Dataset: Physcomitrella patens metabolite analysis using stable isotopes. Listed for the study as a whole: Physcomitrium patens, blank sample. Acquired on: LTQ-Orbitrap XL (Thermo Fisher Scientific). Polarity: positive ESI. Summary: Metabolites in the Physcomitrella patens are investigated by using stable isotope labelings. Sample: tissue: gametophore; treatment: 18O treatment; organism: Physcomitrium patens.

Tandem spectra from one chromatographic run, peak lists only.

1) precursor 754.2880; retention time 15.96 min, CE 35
#mz|Rel. Int.
478.9990|999
276.2016|402
294.1141|54
479.7991|15

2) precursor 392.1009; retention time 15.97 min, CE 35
#mz|Rel. Int.
144.0810|999
306.1081|478
348.1819|153
374.1284|87
145.0865|81
307.2495|70
126.0097|45
349.1589|23
149.1181|14
375.0908|12

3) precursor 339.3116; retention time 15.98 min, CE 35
#mz|Rel. Int.
280.2527|999
210.2345|135
252.3109|32

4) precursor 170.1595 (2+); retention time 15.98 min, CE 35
#mz|Rel. Int.
238.1773|999
252.2615|347
59.0778|287
58.0337|219
280.2706|128
239.2883|109
60.1339|61
140.6496|52
253.3169|40
281.2606|28
266.3452|21
282.3324|20
182.1247|18
129.0559|14
210.1841|14
268.2847|10

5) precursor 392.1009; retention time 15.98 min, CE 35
#mz|Rel. Int.
144.1122|999
306.1556|383
145.0797|160
307.1583|145
348.1427|123
374.1112|65
349.1613|60
375.1213|39
126.1018|34
127.0813|11

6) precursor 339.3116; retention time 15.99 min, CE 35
#mz|Rel. Int.
281.2728|999
280.3171|307
210.2689|101

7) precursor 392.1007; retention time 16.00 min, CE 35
#mz|Rel. Int.
144.0973|999
306.1808|528
348.1436|154
374.1446|100
307.1843|72
145.0913|64
126.0770|41
349.1663|23
375.1981|17

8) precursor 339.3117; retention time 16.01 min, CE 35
#mz|Rel. Int.
280.2435|999
210.1778|167
252.3402|33

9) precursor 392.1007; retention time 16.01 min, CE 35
#mz|Rel. Int.
144.1348|999
306.2001|409
348.1500|131
145.0754|99
307.1675|90
374.1098|72
126.1508|40
349.1870|33
375.1095|24

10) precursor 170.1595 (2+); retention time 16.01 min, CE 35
#mz|Rel. Int.
238.2186|999
252.2301|381
59.0439|295
58.0599|225
280.2568|133
239.2417|114
60.0422|76
140.6393|47
253.3429|45
281.1780|41
266.2538|27
268.3475|24
182.2371|22
210.3009|20
112.4670|19
282.2739|17
72.1084|15
225.2561|13
86.1989|11
129.0565|11

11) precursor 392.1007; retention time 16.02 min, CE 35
#mz|Rel. Int.
144.0956|999
308.1473|572
146.0483|440
350.2442|246
145.1037|175
376.1669|146
306.1506|121
349.2516|59
126.1114|51
375.2560|30
348.1823|21
128.1321|19
189.1442|10

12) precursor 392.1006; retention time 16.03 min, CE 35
#mz|Rel. Int.
144.0205|999
306.1931|508
348.1898|156
374.0965|101
145.0600|80
307.2529|71
126.1343|39
349.1533|27
375.2336|18

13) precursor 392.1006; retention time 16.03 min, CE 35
#mz|Rel. Int.
144.0786|999
306.1440|456
307.1752|163
145.0667|147
348.1452|143
374.1396|82
349.1888|68
126.0600|42
375.2296|39
127.1556|13
187.1448|11

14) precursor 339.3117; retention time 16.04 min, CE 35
#mz|Rel. Int.
280.2394|999
210.1920|194
252.3779|46
182.1785|11

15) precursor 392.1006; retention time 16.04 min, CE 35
#mz|Rel. Int.
144.0985|999
308.1884|654
146.0765|433
350.2507|215
145.1160|150
376.2002|134
307.2392|121
306.0796|120
126.1109|44
349.2050|39
375.3814|36
348.2124|24
128.0756|17

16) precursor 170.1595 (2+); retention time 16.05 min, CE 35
#mz|Rel. Int.
238.2465|999
252.2359|568
59.0815|416
58.0487|286
280.3012|173
239.1720|140
60.1017|110
253.2818|76
140.7080|70
281.2847|47
266.3160|38
182.2430|29
282.3794|25
210.2143|24
142.0420|20
129.1138|19
112.1108|18
268.2781|15
112.8213|12

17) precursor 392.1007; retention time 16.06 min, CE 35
#mz|Rel. Int.
144.0529|999
306.1432|486
348.1461|152
374.0840|86
145.1130|62
307.2292|55
126.0340|38
349.1256|25
149.0520|20
375.2438|13

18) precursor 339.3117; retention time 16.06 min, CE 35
#mz|Rel. Int.
280.3179|999
210.1571|216
252.2951|42

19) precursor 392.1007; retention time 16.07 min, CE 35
#mz|Rel. Int.
144.1235|999
306.1060|362
348.1309|123
374.0872|69
307.2114|67
145.1507|66
126.1086|33
349.1549|28
375.1620|18

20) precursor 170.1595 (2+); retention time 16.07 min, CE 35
#mz|Rel. Int.
238.2263|999
252.2483|626
59.0626|365
58.0932|281
280.2603|206
239.2723|128
60.0468|111
253.3552|81
140.6024|77
281.2378|52
266.3246|44
210.1885|33
129.0033|31
182.2524|27
282.3266|25
142.1422|22
268.3895|21
112.7597|17
152.0530|13
184.2211|12
72.1411|12

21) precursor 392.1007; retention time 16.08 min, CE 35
#mz|Rel. Int.
144.1403|999
308.1613|558
146.0711|390
307.3713|196
350.1760|184
145.0955|158
306.1475|125
376.2480|117
349.3217|71
375.3130|41
126.0914|40
348.1627|29
128.0920|17
127.1670|11

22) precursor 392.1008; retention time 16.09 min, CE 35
#mz|Rel. Int.
144.0453|999
306.1391|501
348.1643|154
374.1492|92
307.2305|76
145.0808|62
149.0888|49
126.1322|39
349.2204|28
375.2332|20
279.0161|19
127.1066|12
187.1316|11
167.1270|11

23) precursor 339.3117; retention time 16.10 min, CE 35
#mz|Rel. Int.
280.2643|999
210.2395|244
252.3312|50
182.2244|11

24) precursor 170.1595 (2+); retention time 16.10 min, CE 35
#mz|Rel. Int.
238.2585|999
252.2012|754
59.0443|399
58.0628|301
280.3087|272
60.1322|155
239.2710|90
140.6793|89
253.2784|79
281.2340|51
128.9781|44
266.2829|40
282.3629|32
268.3694|27
182.1618|24
210.2634|23
142.0241|19
112.2230|17
72.1077|15
86.1122|15
126.3899|14

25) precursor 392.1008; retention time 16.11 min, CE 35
#mz|Rel. Int.
144.0479|999
306.1413|458
348.1849|148
145.0911|134
307.1775|134
374.1476|92
126.0660|48
349.1399|48
375.1251|42

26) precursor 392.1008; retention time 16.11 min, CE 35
#mz|Rel. Int.
144.0892|999
308.2553|590
146.0734|406
350.2507|234
307.3626|217
145.0970|173
376.1987|158
306.0865|125
349.1882|71
126.0475|42
375.2512|35
384.9103|34
348.2430|31
353.1774|20
128.0360|15

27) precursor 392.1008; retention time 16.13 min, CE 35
#mz|Rel. Int.
144.0984|999
306.1406|506
348.0966|168
149.0881|141
374.1253|98
145.1360|74
307.2712|64
279.0077|47
126.1077|44
375.0884|29
349.2377|25
167.0257|22
373.0078|13
150.0780|13
331.4057|12
187.1725|12
127.1242|10

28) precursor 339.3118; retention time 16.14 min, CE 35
#mz|Rel. Int.
280.2971|999
210.2341|280
252.3486|47
182.2897|11

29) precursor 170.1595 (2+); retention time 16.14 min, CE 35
#mz|Rel. Int.
238.1789|999
252.2513|765
59.0436|398
58.0164|310
280.3007|245
60.1512|154
239.2697|133
140.7107|103
253.2203|101
128.8776|95
281.2952|71
266.2898|49
282.3505|37
210.1848|37
112.0601|36
182.2351|34
72.1235|19
268.2438|19
225.2170|17
184.3228|16
142.1118|16
283.3043|14

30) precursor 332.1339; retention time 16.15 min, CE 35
#mz|Rel. Int.
219.0478|999
180.1562|793
279.0511|671
261.0552|486
170.1084|192
314.9648|133
153.1422|95
314.3037|85
163.1103|84
145.0378|64
243.1051|50
200.8965|43
231.0442|41
107.0934|40
193.0942|36
233.0361|33
173.1853|28
297.0851|27
162.1901|25
215.1811|24
127.0303|19

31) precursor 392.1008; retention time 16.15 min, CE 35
#mz|Rel. Int.
144.0632|999
306.1561|399
145.0524|318
307.1732|312
348.1969|137
375.2325|116
349.1236|92
374.1319|58
126.1133|44
149.1254|21
351.7941|17
150.1102|17
187.0801|16
126.9750|13
280.0726|12
333.2359|11

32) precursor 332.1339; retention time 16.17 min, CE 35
#mz|Rel. Int.
219.0556|999
180.1142|798
279.0077|660
261.0479|521
170.0312|158
314.9466|152
220.0826|102
314.1888|84
153.1285|82
145.1210|80
163.0853|76
262.1787|64
280.1211|62
173.1397|57
313.1951|51
193.1414|46
181.2004|45
214.9982|44
200.8820|43
297.1160|40
243.1421|39
107.0862|39

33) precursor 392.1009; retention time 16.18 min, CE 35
#mz|Rel. Int.
144.1041|999
306.1430|491
348.1126|156
374.1080|107
149.0474|86
126.0593|46
278.9386|31
167.0590|21
332.1711|13
260.7885|12

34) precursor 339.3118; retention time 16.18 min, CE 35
#mz|Rel. Int.
280.2302|999
210.2057|286
252.3102|49

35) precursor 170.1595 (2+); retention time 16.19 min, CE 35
#mz|Rel. Int.
252.2841|999
238.2164|996
59.0410|520
280.2476|359
58.0870|357
60.0665|248
239.3500|123
253.3532|117
140.6549|103
129.0276|97
281.3235|88
266.2991|87
182.1589|48
282.3626|42
142.0465|39
111.9975|36
210.2517|32
268.2570|32
152.2081|23
112.7795|22
141.3848|22
184.3533|21

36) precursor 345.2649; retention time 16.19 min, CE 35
#mz|Rel. Int.
100.1017|999
300.2976|860
272.3224|192
244.2846|175
247.2027|53
327.1598|53
216.1230|41
286.1507|24
274.2150|22
303.8375|22
282.2010|20
268.2347|19
324.8218|16
270.0400|14
302.1888|13
317.0316|12

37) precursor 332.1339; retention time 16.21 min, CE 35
#mz|Rel. Int.
219.0009|999
180.0078|721
278.9751|608
260.9751|441
170.0036|198
314.9567|151
314.2484|109
220.0758|99
153.1029|96
163.0377|78
280.1304|70
262.0441|60
313.2315|60
145.0777|59
193.1840|55
243.0288|53
173.0518|40
181.1457|40
297.0047|39
107.1421|35
231.0782|34
162.1853|32

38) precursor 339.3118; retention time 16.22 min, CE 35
#mz|Rel. Int.
280.2693|999
210.2222|308
252.2736|55

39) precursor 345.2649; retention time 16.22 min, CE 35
#mz|Rel. Int.
100.0910|999
300.2661|909
244.1887|214
272.2829|205
327.2018|54
282.1959|44
216.2769|35
218.2217|34
247.1344|31
274.2920|30
336.0244|27
270.2701|26
298.9833|23
325.0151|21
229.2077|15
322.3486|14
333.7995|12
286.2773|10

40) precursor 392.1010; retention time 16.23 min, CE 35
#mz|Rel. Int.
144.0842|999
306.1306|476
348.1261|191
149.1095|185
374.2381|99
167.0278|49
279.0538|47
126.0205|42
150.1314|29
332.3521|24
260.7845|22
280.1690|22
263.3017|21
260.0304|13
187.1513|13
127.0993|10

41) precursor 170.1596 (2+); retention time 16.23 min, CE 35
#mz|Rel. Int.
252.2638|999
238.1739|764
59.1010|419
58.0327|335
280.2451|308
60.1126|180
129.0634|126
253.3409|102
239.2871|102
140.6307|91
266.3111|72
281.1532|56
282.2847|45
112.0992|36
141.4773|34
210.1987|32
152.1021|32
142.1191|28
182.0245|24
268.3655|24
225.2178|23
267.3909|19

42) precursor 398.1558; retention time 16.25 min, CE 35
#mz|Rel. Int.
354.2634|999
336.2209|372
355.2942|169
337.2516|75
380.2703|40
294.2500|16
324.2009|14

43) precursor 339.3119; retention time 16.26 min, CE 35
#mz|Rel. Int.
280.2572|999
210.2235|314

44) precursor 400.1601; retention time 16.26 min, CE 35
#mz|Rel. Int.
356.2478|999
355.4351|303
336.3101|212
338.2429|183
337.4183|105
380.1562|33
364.9931|32
381.2934|16
296.1481|13
382.1928|13
324.2244|12
346.9131|11
357.2741|11

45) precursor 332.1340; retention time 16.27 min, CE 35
#mz|Rel. Int.
219.1270|999
180.1582|663
279.0424|587
261.1496|373
314.2206|254
170.0085|167
315.1491|129
153.1487|112
260.2244|60
243.0933|58
163.1906|52
200.8196|50
290.9758|49
233.2048|48
145.0943|41
107.0557|41
287.1859|35
193.1332|32
301.1135|27
231.2022|26
323.3463|20
316.9718|19

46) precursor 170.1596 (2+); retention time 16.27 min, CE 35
#mz|Rel. Int.
252.2721|999
238.2453|836
59.1123|433
280.2688|351
58.0762|292
60.0945|187
129.0641|148
140.6903|131
253.2694|128
239.2924|87
281.3051|78
266.2692|75
111.8863|63
141.9383|58
282.3869|54
210.0889|50
182.2482|34
128.2153|27
152.1803|26
268.3323|18
112.4968|17
225.2428|16

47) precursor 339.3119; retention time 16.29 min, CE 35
#mz|Rel. Int.
280.2885|999
210.2292|338
281.2525|160
205.0204|33
211.2251|32
285.1770|14
321.1332|14
253.2531|11
182.2249|11

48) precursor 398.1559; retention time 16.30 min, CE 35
#mz|Rel. Int.
354.2661|999
336.2656|330
380.2310|44
355.2735|14
324.3110|12

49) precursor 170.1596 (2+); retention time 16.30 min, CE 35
#mz|Rel. Int.
252.2814|999
238.2504|799
59.0441|443
280.2982|346
58.0559|335
60.1364|201
128.9111|175
253.3044|166
140.7486|124
239.2982|111
266.3879|104
281.3293|96
111.9851|90
210.3160|58
112.6867|55
141.9689|50
152.1472|42
182.0764|41
282.3458|29
128.0306|24
150.1172|19
72.1672|18

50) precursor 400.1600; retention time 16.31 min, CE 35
#mz|Rel. Int.
356.1548|999
336.2174|183
338.2148|178
364.8729|107
380.1722|37
346.9590|33
381.6709|25
337.2438|23
354.2004|20
383.1316|17
357.0717|15
296.1763|13
298.1920|12
324.2457|11
382.3652|11

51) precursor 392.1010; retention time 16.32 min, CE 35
#mz|Rel. Int.
144.0538|999
306.1763|524
149.0475|360
348.1853|142
374.1507|137
278.8946|109
167.0378|61
126.0922|54
150.0880|49
279.9299|41
373.1599|38
260.2400|31
350.7824|27
263.1129|26
346.0052|22
383.0055|21
187.1039|18
368.7492|17
260.9948|17
333.1763|13
330.2832|12
331.7382|12

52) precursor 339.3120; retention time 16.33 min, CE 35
#mz|Rel. Int.
280.2766|999
210.2002|350
281.2891|152
285.0655|20
205.0508|19
320.9319|14
322.0300|10
194.2363|10

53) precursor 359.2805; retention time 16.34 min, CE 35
#mz|Rel. Int.
300.2712|999
244.2261|371
272.2834|116

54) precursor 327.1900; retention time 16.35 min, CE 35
#mz|Rel. Int.
164.9892|999
147.1477|227
163.0233|80
285.9613|80
308.9891|72
127.0768|70
251.0790|57
267.2369|38
317.9832|19
285.3047|16

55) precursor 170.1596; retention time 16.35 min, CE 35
#mz|Rel. Int.
59.0745|999
58.0621|577
129.0604|384
141.9735|192
111.9845|123
92.1306|54
156.0717|52
146.8314|39
124.9952|22
97.1338|15
93.1130|12
86.0821|11

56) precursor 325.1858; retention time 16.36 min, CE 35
#mz|Rel. Int.
163.0922|999
145.1073|414
266.2493|367
210.2177|100
307.2213|80
284.0045|60
109.0763|59
283.3504|30
280.1074|26
238.2575|24
279.0303|23
282.0500|22
309.0779|18

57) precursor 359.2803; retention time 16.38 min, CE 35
#mz|Rel. Int.
300.2738|999
244.2509|387
301.2631|161
272.2762|124
245.2643|50

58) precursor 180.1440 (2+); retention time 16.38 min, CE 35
#mz|Rel. Int.
286.2224|999
216.1537|659
59.0363|424
300.2536|417
58.0364|320
301.2460|317
60.0903|161
287.2261|154
201.1846|99
217.3448|94
302.2063|94
202.2029|56
150.6401|44
244.2433|43
288.3243|38
210.1738|32
72.2128|12
218.4265|12
153.1554|10
120.1048|10

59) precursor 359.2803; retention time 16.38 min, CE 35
#mz|Rel. Int.
301.2697|999
245.2082|320
244.2665|160
273.2650|115

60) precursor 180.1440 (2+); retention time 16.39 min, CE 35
#mz|Rel. Int.
286.2405|999
216.1887|734
300.2637|483
59.0567|418
58.0455|394
301.2548|382
60.0686|205
287.3141|192
201.2065|115
217.2200|111
302.3129|84
288.3705|59
202.2574|55
244.3031|47
150.7153|37
218.3206|32
140.0978|19
120.2770|18
129.7499|18
303.2179|17
72.0518|16
210.1400|14
